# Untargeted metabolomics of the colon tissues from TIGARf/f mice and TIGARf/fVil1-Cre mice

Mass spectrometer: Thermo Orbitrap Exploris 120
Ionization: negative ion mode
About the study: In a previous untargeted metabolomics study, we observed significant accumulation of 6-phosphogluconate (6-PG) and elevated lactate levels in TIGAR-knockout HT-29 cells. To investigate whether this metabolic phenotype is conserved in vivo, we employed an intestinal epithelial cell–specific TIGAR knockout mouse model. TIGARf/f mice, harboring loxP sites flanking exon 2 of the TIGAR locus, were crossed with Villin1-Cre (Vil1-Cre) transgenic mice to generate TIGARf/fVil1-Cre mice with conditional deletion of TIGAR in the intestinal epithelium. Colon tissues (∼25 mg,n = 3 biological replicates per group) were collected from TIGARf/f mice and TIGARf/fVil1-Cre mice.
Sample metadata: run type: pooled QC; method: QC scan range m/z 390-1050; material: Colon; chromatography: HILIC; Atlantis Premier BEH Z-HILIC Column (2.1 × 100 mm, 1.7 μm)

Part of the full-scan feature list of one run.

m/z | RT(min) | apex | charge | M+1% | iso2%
482.0136 | 4.07 | 3.9e4 | - | - | -
752.0678 | 4.07 | 3.6e4 | - | - | -
591.0363 | 4.07 | 2.8e4 | - | - | -
504.9733 | 4.07 | 1.7e4 | - | - | -
768.0400 | 4.07 | 1.7e4 | - | - | -
590.0583 | 4.07 | 1.3e4 | - | - | -
820.0339 | 4.07 | 1.2e4 | - | - | -
687.0743 | 4.08 | 4.3e4 | - | - | -
608.0458 | 4.08 | 2.5e4 | - | - | -
621.0452 | 4.08 | 2.4e4 | - | - | -
690.0489 | 4.08 | 2.0e4 | - | - | -
663.0291 | 4.08 | 1.3e4 | - | - | -
728.0462 | 4.09 | 5.7e4 | - | - | -
704.0838 | 4.09 | 5.1e4 | - | - | -
543.0538 | 4.09 | 4.2e4 | 1 | 22 | -
744.0202 | 4.09 | 3.8e4 | - | - | -
625.0562 | 4.09 | 3.6e4 | - | - | -
826.0240 | 4.09 | 3.4e4 | - | - | -
616.0259 | 4.09 | 3.3e4 | - | - | -
638.0545 | 4.09 | 3.0e4 | - | - | -
720.0592 | 4.09 | 3.0e4 | - | - | -
461.0487 | 4.09 | 2.7e4 | - | - | -
704.0031 | 4.09 | 2.6e4 | - | - | -
556.0516 | 4.09 | 2.4e4 | - | - | -
680.0385 | 4.09 | 1.9e4 | - | - | -
698.0287 | 4.09 | 1.8e4 | - | - | -
454.9938 | 4.09 | 1.7e4 | - | - | -
416.0522 | 4.09 | 1.7e4 | - | - | -
714.0053 | 4.09 | 1.3e4 | - | - | -
775.0547 | 4.09 | 1.3e4 | - | - | -
628.0249 | 4.09 | 1.2e4 | - | - | -
427.9751 | 4.09 | 1.1e4 | - | - | -
549.9965 | 4.09 | 1.1e4 | - | - | -
810.0500 | 4.10 | 4.3e4 | - | - | -
892.0529 | 4.10 | 2.7e4 | - | - | -
721.9906 | 4.10 | 2.6e4 | - | - | -
786.0054 | 4.10 | 2.4e4 | - | - | -
908.0271 | 4.10 | 2.2e4 | - | - | -
737.9664 | 4.10 | 2.0e4 | - | - | -
746.9925 | 4.10 | 2.0e4 | - | - | -
801.9782 | 4.10 | 1.9e4 | - | - | -
813.0219 | 4.10 | 1.7e4 | - | - | -
819.9690 | 4.10 | 1.6e4 | - | - | -
639.9885 | 4.10 | 1.6e4 | - | - | -
498.0556 | 4.10 | 1.6e4 | - | - | -
664.9846 | 4.10 | 1.4e4 | - | - | -
723.0300 | 4.10 | 1.3e4 | - | - | -
901.9711 | 4.10 | 1.3e4 | - | - | -
655.9613 | 4.10 | 1.2e4 | - | - | -
724.9645 | 4.10 | 1.2e4 | - | - | -
580.0590 | 4.10 | 1.2e4 | - | - | -
662.0619 | 4.10 | 1.2e4 | - | - | -
632.0004 | 4.10 | 1.2e4 | - | - | -
619.0009 | 4.10 | 1.2e4 | - | - | -
697.9488 | 4.10 | 1.1e4 | - | - | -
803.9935 | 4.11 | 2.5e4 | - | - | -
885.9949 | 4.11 | 1.7e4 | - | - | -
706.9698 | 4.11 | 1.5e4 | - | - | -
779.9452 | 4.11 | 1.1e4 | - | - | -
861.9449 | 4.11 | 1.1e4 | - | - | -
688.9471 | 4.12 | 3.5e4 | 1 | 27 | -
770.9528 | 4.12 | 3.3e4 | - | - | -
828.9105 | 4.12 | 1.7e4 | - | - | -
405.9740 | 4.12 | 1.4e4 | - | - | -
654.8756 | 4.12 | 1.2e4 | - | - | -
449.9556 | 4.12 | 1.1e4 | - | - | -
733.9028 | 4.12 | 3.1e4 | - | - | -
815.9050 | 4.12 | 2.2e4 | - | - | -
606.9421 | 4.12 | 2.1e4 | - | - | -
746.9067 | 4.12 | 2.0e4 | - | - | -
664.9009 | 4.12 | 1.7e4 | - | - | -
502.9436 | 4.12 | 1.2e4 | - | - | -
709.8588 | 4.12 | 1.1e4 | - | - | -
626.8794 | 4.12 | 1.1e4 | - | - | -
757.9492 | 4.13 | 4.5e4 | - | - | -
495.9644 | 4.13 | 3.3e4 | - | - | -
624.9653 | 4.13 | 3.0e4 | - | - | -
627.9391 | 4.13 | 1.8e4 | - | - | -
524.9957 | 4.13 | 1.6e4 | - | - | -
790.8861 | 4.13 | 1.4e4 | - | - | -
810.9432 | 4.13 | 1.3e4 | - | - | -
614.9393 | 4.13 | 1.2e4 | - | - | -
952.8952 | 4.13 | 1.2e4 | - | - | -
651.9008 | 4.14 | 3.3e4 | - | - | -
706.8849 | 4.14 | 2.0e4 | - | - | -
773.9251 | 4.14 | 2.0e4 | - | - | -
465.9864 | 4.14 | 1.6e4 | - | - | -
724.9134 | 4.14 | 1.5e4 | - | - | -
511.9385 | 4.14 | 1.4e4 | - | - | -
910.9132 | 4.14 | 1.4e4 | - | - | -
708.8832 | 4.14 | 1.4e4 | - | - | -
569.8975 | 4.14 | 1.3e4 | - | - | -
484.9773 | 4.14 | 1.3e4 | - | - | -
402.9736 | 4.14 | 1.3e4 | - | - | -
667.8752 | 4.14 | 1.1e4 | - | - | -
438.9664 | 4.14 | 1.1e4 | - | - | -
569.9805 | 4.15 | 3.0e4 | - | - | -
566.9230 | 4.15 | 2.7e4 | - | - | -
556.9815 | 4.15 | 2.3e4 | - | - | -
630.9599 | 4.15 | 2.3e4 | - | - | -
921.9546 | 4.15 | 2.1e4 | - | - | -
474.9780 | 4.15 | 2.1e4 | - | - | -
553.9235 | 4.15 | 1.9e4 | - | - | -
624.8821 | 4.15 | 1.6e4 | - | - | -
719.9275 | 4.15 | 1.5e4 | - | - | -
842.9282 | 4.15 | 1.4e4 | - | - | -
648.9267 | 4.16 | 5.8e4 | 1 | 16 | 41
635.9261 | 4.16 | 4.1e4 | - | - | -
717.9275 | 4.16 | 4.0e4 | - | - | -
638.9837 | 4.16 | 2.6e4 | - | - | -
678.9207 | 4.16 | 2.5e4 | - | - | -
691.9215 | 4.16 | 1.9e4 | - | - | -
826.9521 | 4.16 | 1.8e4 | - | - | -
638.9003 | 4.16 | 1.7e4 | - | - | -
596.9165 | 4.16 | 1.5e4 | - | - | -
654.9580 | 4.16 | 1.3e4 | - | - | -
728.9383 | 4.16 | 1.3e4 | - | - | -
735.9033 | 4.16 | 1.1e4 | - | - | -
613.9626 | 4.16 | 1.1e4 | - | - | -
611.8826 | 4.16 | 1.1e4 | - | - | -
817.9033 | 4.16 | 1.1e4 | - | - | -
413.9612 | 4.17 | 3.4e4 | - | - | -
744.9490 | 4.17 | 2.7e4 | - | - | -
814.9295 | 4.17 | 2.4e4 | - | - | -
666.9521 | 4.17 | 2.0e4 | 1 | 57 | 85
760.9243 | 4.17 | 2.0e4 | - | - | -
580.9424 | 4.17 | 1.9e4 | - | - | -
788.8885 | 4.17 | 1.8e4 | - | - | -
542.9619 | 4.17 | 1.8e4 | - | - | -
870.8936 | 4.17 | 1.5e4 | - | - | -
855.9268 | 4.17 | 1.4e4 | - | - | -
832.9598 | 4.17 | 1.3e4 | - | - | -
450.9337 | 4.17 | 1.2e4 | - | - | -
572.9549 | 4.17 | 1.1e4 | - | - | -
675.9458 | 4.18 | 5.8e4 | - | - | -
662.9455 | 4.18 | 3.3e4 | - | - | -
447.9588 | 4.18 | 2.8e4 | - | - | -
529.9623 | 4.18 | 2.6e4 | - | - | -
426.9609 | 4.18 | 2.0e4 | - | - | -
720.9025 | 4.18 | 2.0e4 | - | - | -
487.9773 | 4.18 | 1.8e4 | - | - | -
1000.8989 | 4.18 | 1.7e4 | - | - | -
693.8840 | 4.18 | 1.4e4 | 1 | 67 | -
912.9617 | 4.18 | 1.4e4 | - | - | -
429.9927 | 4.18 | 1.4e4 | - | - | -
872.9457 | 4.18 | 1.3e4 | - | - | -
486.9736 | 4.18 | 1.3e4 | - | - | -
775.8858 | 4.18 | 1.2e4 | - | - | -
732.9270 | 4.19 | 2.8e4 | - | - | -
608.9082 | 4.19 | 2.6e4 | 1 | 57 | 55
772.9125 | 4.19 | 2.6e4 | - | - | -
584.9476 | 4.19 | 2.0e4 | - | - | -
830.9591 | 4.19 | 2.0e4 | - | - | -
692.9073 | 4.19 | 1.8e4 | - | - | -
897.9082 | 4.19 | 1.7e4 | - | - | -
629.9930 | 4.19 | 1.3e4 | - | - | -
802.9055 | 4.19 | 1.3e4 | - | - | -
736.8777 | 4.19 | 1.3e4 | - | - | -
545.9362 | 4.19 | 1.1e4 | - | - | -
808.9103 | 4.19 | 1.1e4 | - | - | -
653.8991 | 4.19 | 1.1e4 | - | - | -
815.9890 | 4.19 | 1.1e4 | - | - | -
586.9448 | 4.19 | 1.1e4 | - | - | -
593.9422 | 4.19 | 3.3e4 | - | - | -
611.9650 | 4.19 | 3.2e4 | - | - | -
748.9563 | 4.19 | 2.2e4 | - | - | -
511.9957 | 4.19 | 1.6e4 | - | - | -
699.9644 | 4.19 | 1.6e4 | - | - | -
620.9294 | 4.19 | 1.4e4 | - | - | -
637.9248 | 4.19 | 1.4e4 | - | - | -
591.9706 | 4.19 | 1.4e4 | - | - | -
696.9342 | 4.19 | 1.3e4 | - | - | -
665.9212 | 4.19 | 1.2e4 | - | - | -
688.9149 | 4.19 | 1.2e4 | - | - | -
593.9991 | 4.19 | 1.1e4 | - | - | -
547.9897 | 4.19 | 1.1e4 | - | - | -
446.9811 | 4.20 | 2.1e4 | - | - | -
854.9153 | 4.20 | 2.0e4 | - | - | -
674.9721 | 4.20 | 1.7e4 | - | - | -
774.9109 | 4.20 | 1.7e4 | - | - | -
568.9764 | 4.20 | 1.6e4 | - | - | -
1003.9571 | 4.20 | 1.3e4 | - | - | -
856.9157 | 4.20 | 1.3e4 | - | - | -
936.9200 | 4.20 | 1.3e4 | - | - | -
806.9151 | 4.20 | 1.2e4 | - | - | -
676.9506 | 4.20 | 1.1e4 | - | - | -
604.9535 | 4.21 | 3.0e4 | - | - | -
876.9692 | 4.21 | 2.8e4 | - | - | -
468.9452 | 4.21 | 2.6e4 | - | - | -
522.9511 | 4.21 | 2.6e4 | - | - | -
440.9484 | 4.21 | 1.9e4 | - | - | -
552.9461 | 4.21 | 1.7e4 | - | - | -
604.9009 | 4.21 | 1.6e4 | - | - | -
522.8976 | 4.21 | 1.5e4 | - | - | -
633.9592 | 4.21 | 1.4e4 | - | - | -
606.9979 | 4.21 | 1.4e4 | - | - | -
963.9395 | 4.21 | 1.1e4 | - | - | -
544.9331 | 4.21 | 1.1e4 | - | - | -
781.9672 | 4.22 | 1.8e4 | - | - | -
686.9016 | 4.22 | 1.7e4 | - | - | -
784.9380 | 4.22 | 1.2e4 | - | - | -
626.9661 | 4.22 | 1.2e4 | - | - | -
623.9914 | 4.23 | 5.5e4 | - | - | -
837.9819 | 4.23 | 3.0e4 | - | - | -
827.9912 | 4.23 | 2.8e4 | - | - | -
541.9884 | 4.23 | 2.3e4 | - | - | -
945.9133 | 4.23 | 1.3e4 | - | - | -
966.9593 | 4.23 | 5.2e4 | - | - | -
1038.9353 | 4.23 | 4.6e4 | - | - | -
874.9273 | 4.23 | 3.4e4 | - | - | -
909.9888 | 4.23 | 2.7e4 | - | - | -
841.9174 | 4.23 | 2.4e4 | - | - | -
615.9888 | 4.23 | 1.6e4 | - | - | -
893.9545 | 4.24 | 5.2e4 | - | - | -
898.4450 | 4.24 | 4.3e4 | - | - | -
485.0027 | 4.24 | 4.1e4 | - | - | -
1048.9643 | 4.24 | 4.0e4 | - | - | -
1034.4186 | 4.24 | 3.8e4 | - | - | -
834.4715 | 4.24 | 3.8e4 | - | - | -
946.9350 | 4.24 | 3.7e4 | - | - | -
610.9882 | 4.24 | 3.5e4 | - | - | -
870.9382 | 4.24 | 3.1e4 | - | - | -
978.9904 | 4.24 | 3.1e4 | - | - | -
805.4502 | 4.24 | 3.1e4 | - | - | -
999.9250 | 4.24 | 2.9e4 | - | - | -
710.4796 | 4.24 | 2.8e4 | - | - | -
788.9323 | 4.24 | 2.7e4 | - | - | -
993.4199 | 4.24 | 2.5e4 | - | - | -
849.9395 | 4.24 | 2.2e4 | - | - | -
831.4246 | 4.24 | 2.2e4 | - | - | -
787.9471 | 4.24 | 2.1e4 | - | - | -
811.9493 | 4.24 | 2.0e4 | - | - | -
802.9526 | 4.24 | 1.9e4 | - | - | -
447.0341 | 4.24 | 1.4e4 | - | - | -
940.4371 | 4.25 | 5.5e4 | - | - | -
915.4907 | 4.25 | 5.2e4 | - | - | -
1010.4631 | 4.25 | 5.1e4 | 2 | 83 | -
992.4292 | 4.25 | 5.1e4 | - | - | -
970.9920 | 4.25 | 5.0e4 | 1 | 40 | -
813.0136 | 4.25 | 4.4e4 | - | - | -
975.9625 | 4.25 | 4.4e4 | - | - | -
668.9772 | 4.25 | 4.3e4 | - | - | -
782.9559 | 4.25 | 4.3e4 | - | - | -
1022.9397 | 4.25 | 4.2e4 | - | - | -
1024.9402 | 4.25 | 4.2e4 | - | - | -
934.9581 | 4.25 | 4.1e4 | - | - | -
1033.4327 | 4.25 | 4.1e4 | 2 | 96 | -
955.9931 | 4.25 | 3.9e4 | - | - | -
1015.8891 | 4.25 | 3.8e4 | - | - | -
1025.9260 | 4.25 | 3.5e4 | - | - | -
1003.9045 | 4.25 | 3.4e4 | - | - | -
480.9844 | 4.25 | 3.4e4 | - | - | -
675.0231 | 4.25 | 3.3e4 | - | - | -
1028.9354 | 4.25 | 3.2e4 | - | - | -
709.0205 | 4.25 | 3.2e4 | - | - | -
982.9260 | 4.25 | 3.1e4 | - | - | -
970.9197 | 4.25 | 3.1e4 | - | - | -
1016.9563 | 4.25 | 3.1e4 | - | - | -
864.9619 | 4.25 | 3.1e4 | - | - | -
994.9558 | 4.25 | 3.1e4 | - | - | -
481.9825 | 4.25 | 3.0e4 | 1 | 50 | -
964.9201 | 4.25 | 3.0e4 | - | - | -
402.9992 | 4.25 | 3.0e4 | - | - | -
772.9960 | 4.25 | 2.9e4 | - | - | -
610.0691 | 4.25 | 2.9e4 | - | - | -
1005.9215 | 4.25 | 2.8e4 | 2 | 85 | -
504.2625 | 4.25 | 2.7e4 | - | - | -
838.9768 | 4.25 | 2.7e4 | - | - | -
827.9239 | 4.25 | 2.6e4 | - | - | -
473.2818 | 4.25 | 2.6e4 | - | - | -
986.9208 | 4.25 | 2.6e4 | - | - | -
746.9423 | 4.25 | 2.5e4 | - | - | -
743.9744 | 4.25 | 2.5e4 | - | - | -
821.9602 | 4.25 | 2.4e4 | - | - | -
758.9637 | 4.25 | 2.2e4 | - | - | -
833.4411 | 4.25 | 2.1e4 | - | - | -
840.9241 | 4.25 | 2.0e4 | - | - | -
693.9653 | 4.25 | 2.0e4 | - | - | -
800.4694 | 4.25 | 1.9e4 | 2 | 129 | -
446.0626 | 4.25 | 1.9e4 | - | - | -
733.9382 | 4.25 | 1.9e4 | - | - | -
854.4371 | 4.25 | 1.8e4 | - | - | -
528.0657 | 4.25 | 1.7e4 | - | - | -
692.0719 | 4.25 | 1.7e4 | - | - | -
717.0027 | 4.25 | 1.6e4 | - | - | -
697.9567 | 4.25 | 1.6e4 | - | - | -
966.9028 | 4.25 | 1.4e4 | - | - | -
877.9733 | 4.25 | 1.2e4 | - | - | -
815.9425 | 4.26 | 5.2e4 | - | - | -
1044.9088 | 4.26 | 4.9e4 | - | - | -
680.9572 | 4.26 | 4.9e4 | - | - | -
1042.9675 | 4.26 | 4.8e4 | - | - | -
896.9872 | 4.26 | 4.8e4 | - | - | -
909.9275 | 4.26 | 4.7e4 | - | - | -
858.4305 | 4.26 | 4.7e4 | - | - | -
846.4501 | 4.26 | 4.4e4 | - | - | -
774.9408 | 4.26 | 4.2e4 | - | - | -
721.9560 | 4.26 | 3.9e4 | - | - | -
914.9455 | 4.26 | 3.9e4 | 1 | 45 | -
987.9819 | 4.26 | 3.7e4 | - | - | -
779.9569 | 4.26 | 3.6e4 | - | - | -
840.9697 | 4.26 | 3.4e4 | - | - | -
692.9908 | 4.26 | 3.3e4 | - | - | -
953.8966 | 4.26 | 3.2e4 | - | - | -
873.9406 | 4.26 | 3.2e4 | - | - | -
852.9521 | 4.26 | 3.1e4 | - | - | -
952.4148 | 4.26 | 2.9e4 | - | - | -
895.4393 | 4.26 | 2.9e4 | - | - | -
560.9769 | 4.26 | 2.9e4 | - | - | -
829.9348 | 4.26 | 2.6e4 | - | - | -
1035.9045 | 4.26 | 2.6e4 | - | - | -
842.4143 | 4.26 | 2.6e4 | - | - | -
923.9212 | 4.26 | 2.5e4 | - | - | -
828.9479 | 4.26 | 2.3e4 | - | - | -
927.4189 | 4.26 | 2.3e4 | - | - | -
977.3992 | 4.26 | 2.2e4 | - | - | -
913.5817 | 4.26 | 2.0e4 | - | - | -
890.9380 | 4.26 | 1.9e4 | - | - | -
663.9490 | 4.26 | 1.7e4 | - | - | -
907.4160 | 4.26 | 1.6e4 | - | - | -
935.4556 | 4.26 | 1.6e4 | - | - | -
740.9597 | 4.26 | 1.5e4 | - | - | -
850.9025 | 4.26 | 1.4e4 | - | - | -
868.9252 | 4.27 | 4.8e4 | - | - | -
884.9558 | 4.27 | 3.9e4 | - | - | -
817.4307 | 4.27 | 3.4e4 | - | - | -
1025.0024 | 4.27 | 2.5e4 | - | - | -
974.8880 | 4.27 | 2.5e4 | - | - | -
816.4426 | 4.27 | 2.3e4 | - | - | -
1011.9414 | 4.27 | 2.2e4 | - | - | -
875.9286 | 4.27 | 2.1e4 | - | - | -
893.9037 | 4.27 | 1.8e4 | - | - | -
976.8803 | 4.27 | 1.7e4 | - | - | -
956.9302 | 4.27 | 4.4e4 | 1 | 37 | -
747.9336 | 4.27 | 2.4e4 | - | - | -
1038.8698 | 4.27 | 2.2e4 | - | - | -
863.9689 | 4.27 | 2.0e4 | - | - | -
792.9252 | 4.27 | 2.0e4 | - | - | -
709.9391 | 4.27 | 1.9e4 | - | - | -
874.8725 | 4.27 | 1.9e4 | - | - | -
686.9572 | 4.28 | 4.3e4 | 1 | 22 | -
820.9239 | 4.28 | 3.2e4 | - | - | -
768.9056 | 4.28 | 2.4e4 | - | - | -
956.8708 | 4.28 | 2.4e4 | - | - | -
440.9483 | 4.28 | 1.9e4 | - | - | -
768.9604 | 4.28 | 1.9e4 | - | - | -
942.9379 | 4.29 | 3.2e4 | - | - | -
976.9382 | 4.29 | 3.1e4 | - | - | -
686.9027 | 4.29 | 2.4e4 | - | - | -
936.9203 | 4.29 | 2.0e4 | - | - | -
1008.8879 | 4.29 | 1.7e4 | - | - | -
929.9420 | 4.29 | 1.6e4 | - | - | -
890.9093 | 4.29 | 1.4e4 | - | - | -
562.9876 | 4.29 | 1.2e4 | - | - | -
904.9192 | 4.29 | 1.2e4 | - | - | -
684.9868 | 4.29 | 1.1e4 | - | - | -
550.9483 | 4.30 | 5.7e4 | 1 | 14 | -
604.9537 | 4.30 | 3.4e4 | 1 | 29 | -
522.9511 | 4.30 | 2.8e4 | - | - | -
528.9853 | 4.30 | 2.7e4 | - | - | -
626.9345 | 4.30 | 2.7e4 | - | - | -
566.9801 | 4.30 | 1.5e4 | - | - | -
606.9977 | 4.30 | 1.4e4 | - | - | -
910.9124 | 4.30 | 1.3e4 | - | - | -
1000.8990 | 4.31 | 1.7e4 | - | - | -
590.9409 | 4.31 | 1.6e4 | - | - | -
402.9735 | 4.31 | 1.5e4 | - | - | -
765.9344 | 4.31 | 1.4e4 | - | - | -
960.8841 | 4.31 | 1.2e4 | - | - | -
470.9426 | 4.31 | 1.2e4 | - | - | -
712.9632 | 4.31 | 4.6e4 | - | - | -
690.9110 | 4.31 | 3.9e4 | - | - | -
860.9369 | 4.31 | 2.3e4 | - | - | -
781.9659 | 4.31 | 2.2e4 | - | - | -
692.9070 | 4.31 | 2.0e4 | - | - | -
544.9328 | 4.31 | 1.6e4 | - | - | -
784.9385 | 4.31 | 1.4e4 | - | - | -
876.9140 | 4.31 | 1.1e4 | - | - | -
794.9661 | 4.32 | 3.8e4 | 1 | 24 | -
894.9375 | 4.32 | 3.8e4 | 1 | 30 | 54
772.9125 | 4.32 | 3.1e4 | 1 | 54 | 51
508.9641 | 4.32 | 2.6e4 | - | - | -
854.9166 | 4.32 | 2.2e4 | - | - | -
738.9166 | 4.32 | 2.0e4 | - | - | -
584.9480 | 4.32 | 1.9e4 | - | - | -
693.8841 | 4.32 | 1.8e4 | - | - | -
637.9245 | 4.32 | 1.8e4 | - | - | -
963.9372 | 4.32 | 1.5e4 | - | - | -
688.9129 | 4.32 | 1.4e4 | - | - | -
982.8722 | 4.32 | 1.2e4 | - | - | -
799.9289 | 4.33 | 3.8e4 | - | - | -
876.9684 | 4.33 | 3.0e4 | - | - | -
630.9601 | 4.33 | 2.6e4 | - | - | -
720.9023 | 4.33 | 2.3e4 | - | - | -
524.9957 | 4.33 | 1.7e4 | - | - | -
620.9306 | 4.33 | 1.4e4 | - | - | -
610.9038 | 4.33 | 1.4e4 | - | - | -
870.8923 | 4.33 | 1.4e4 | - | - | -
801.9310 | 4.33 | 1.3e4 | - | - | -
914.9642 | 4.33 | 1.3e4 | - | - | -
